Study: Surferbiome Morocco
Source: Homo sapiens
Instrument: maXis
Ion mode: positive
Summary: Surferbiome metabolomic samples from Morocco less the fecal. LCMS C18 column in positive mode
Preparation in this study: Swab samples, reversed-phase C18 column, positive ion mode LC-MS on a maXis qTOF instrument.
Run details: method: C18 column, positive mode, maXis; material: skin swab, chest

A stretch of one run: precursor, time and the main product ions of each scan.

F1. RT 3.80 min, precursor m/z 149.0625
strong (>30%): 149.0625
medium (5-30%): 105.0344
weak (<5%): 78.0840 93.8860 103.0114 106.0419 107.0530 108.0115 130.0092 135.0479

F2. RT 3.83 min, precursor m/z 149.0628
strong (>30%): 149.0635
medium (5-30%): 105.0369 106.0379
weak (<5%): 97.9960 104.1261 106.0764 125.8590 129.1675 133.1031 140.9202

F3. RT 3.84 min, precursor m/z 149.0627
strong (>30%): 149.0629
medium (5-30%): 105.0354
weak (<5%): 88.8869 106.0435 107.0366 107.0551 107.0880 119.0017 132.0064 135.9480

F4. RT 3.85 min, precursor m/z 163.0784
strong (>30%): 105.0354 163.0788
medium (5-30%): 103.0619 125.9883 131.0514 136.0941 161.0296

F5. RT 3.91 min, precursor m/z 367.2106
strong (>30%): 141.0935 149.0626 365.1387 365.1987 367.2091
medium (5-30%): 97.0669 105.0346 183.1077 211.0991 351.2181

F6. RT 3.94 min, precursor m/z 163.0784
strong (>30%): 105.0360 163.0779
medium (5-30%): 106.0435 122.9765
weak (<5%): 77.0092 107.0427 110.1290 131.0516 135.1195 152.8917

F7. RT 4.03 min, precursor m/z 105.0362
strong (>30%): 105.0372
medium (5-30%): 95.0491

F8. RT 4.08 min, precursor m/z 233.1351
strong (>30%): 233.1351
medium (5-30%): 91.0584 105.0694 117.0729 156.0913 183.0496 191.0890 202.0800 204.0930 218.1113

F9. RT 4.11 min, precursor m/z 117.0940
strong (>30%): 98.6879 104.6724

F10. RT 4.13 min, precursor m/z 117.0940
strong (>30%): 116.0946 117.0924
medium (5-30%): 116.0753

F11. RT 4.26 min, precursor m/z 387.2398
strong (>30%): 97.1017 125.0987 197.1339 229.1468 368.2496 385.2285 387.2358
medium (5-30%): 226.1297 351.2198 369.2677

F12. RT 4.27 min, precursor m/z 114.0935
strong (>30%): 114.0947
medium (5-30%): 79.0566 86.0685 91.0703 95.0161 96.0842

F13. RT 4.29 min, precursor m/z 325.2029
strong (>30%): 95.0872 149.0620 155.1057 198.0946 235.1343 289.1824 291.1963 307.1889 309.2078 325.2018

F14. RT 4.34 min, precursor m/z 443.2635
strong (>30%): 99.0496 99.0817 109.1062 135.0824 233.0819 407.2442 408.2501 409.2586 425.2161 427.2346

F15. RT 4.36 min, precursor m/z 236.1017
strong (>30%): 236.1009
medium (5-30%): 85.9339 149.0644 171.1013 189.1109 209.0536 216.1019 227.0635 227.0901 231.0535

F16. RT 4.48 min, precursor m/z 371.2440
strong (>30%): 109.1050 175.1158 181.1242 193.1216 229.1456 301.2242 337.2445 352.2216 353.2357 371.2444

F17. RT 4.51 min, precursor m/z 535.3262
strong (>30%): 533.3036 535.3265
medium (5-30%): 139.0761 153.0540 249.1502 261.1105 267.1559 419.2363 532.3243 533.3715

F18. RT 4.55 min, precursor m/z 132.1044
strong (>30%): 86.1002 132.1045
medium (5-30%): 113.9647 128.0763

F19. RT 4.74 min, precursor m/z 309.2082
strong (>30%): 107.0858 125.1005 166.1266 208.1572 275.2047 289.1848 290.1670 291.1945 307.1975 309.2047

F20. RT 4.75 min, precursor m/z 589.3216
strong (>30%): 171.1039 227.1346 245.1448 287.1640 347.1855 369.2321 401.2191 535.3182 553.3015 571.3188

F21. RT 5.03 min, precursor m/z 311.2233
strong (>30%): 85.0681 123.1220 137.1349 149.1365 159.1216 161.0989 247.2062 275.2039 277.2230 293.2180

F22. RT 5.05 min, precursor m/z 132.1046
strong (>30%): 86.0973 132.1040
medium (5-30%): 75.0093 114.0580 114.0984

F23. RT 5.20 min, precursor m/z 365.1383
strong (>30%): 365.1376
medium (5-30%): 109.1001 149.0717 162.9868 180.9903 199.0036 237.0513 255.0605 330.2337 363.2225

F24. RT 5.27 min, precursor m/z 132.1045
strong (>30%): 86.0988 132.1067
medium (5-30%): 87.0996

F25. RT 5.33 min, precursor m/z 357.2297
strong (>30%): 357.2270
medium (5-30%): 121.0267 126.1086 137.0985 153.1301 161.1328 163.0776 175.0972 304.1996 339.2223

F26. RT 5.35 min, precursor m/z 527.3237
strong (>30%): 125.0978 189.1301 213.1193 227.1696 244.2251 357.2232 385.2280 489.3594 508.3669 527.3204

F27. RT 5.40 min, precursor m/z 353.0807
strong (>30%): 353.0804
medium (5-30%): 119.0818 123.0873 127.1129 149.1396 162.0552 171.1057 232.1353 237.1777 261.1136

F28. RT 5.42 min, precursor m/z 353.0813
strong (>30%): 353.0791
medium (5-30%): 93.0750 120.0753 135.1172 161.1381 167.1069 195.1474 279.2327 290.1922 293.2512

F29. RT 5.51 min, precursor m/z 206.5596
strong (>30%): 105.0364 160.9934
medium (5-30%): 105.0591 161.9986 179.0039 190.0510 195.0502 196.0462 197.0138 204.0567

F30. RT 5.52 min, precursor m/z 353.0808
strong (>30%): 353.0841
medium (5-30%): 167.1247 177.1302 179.1492 207.0687 208.0596 331.1895 337.2404 351.1458 351.2165
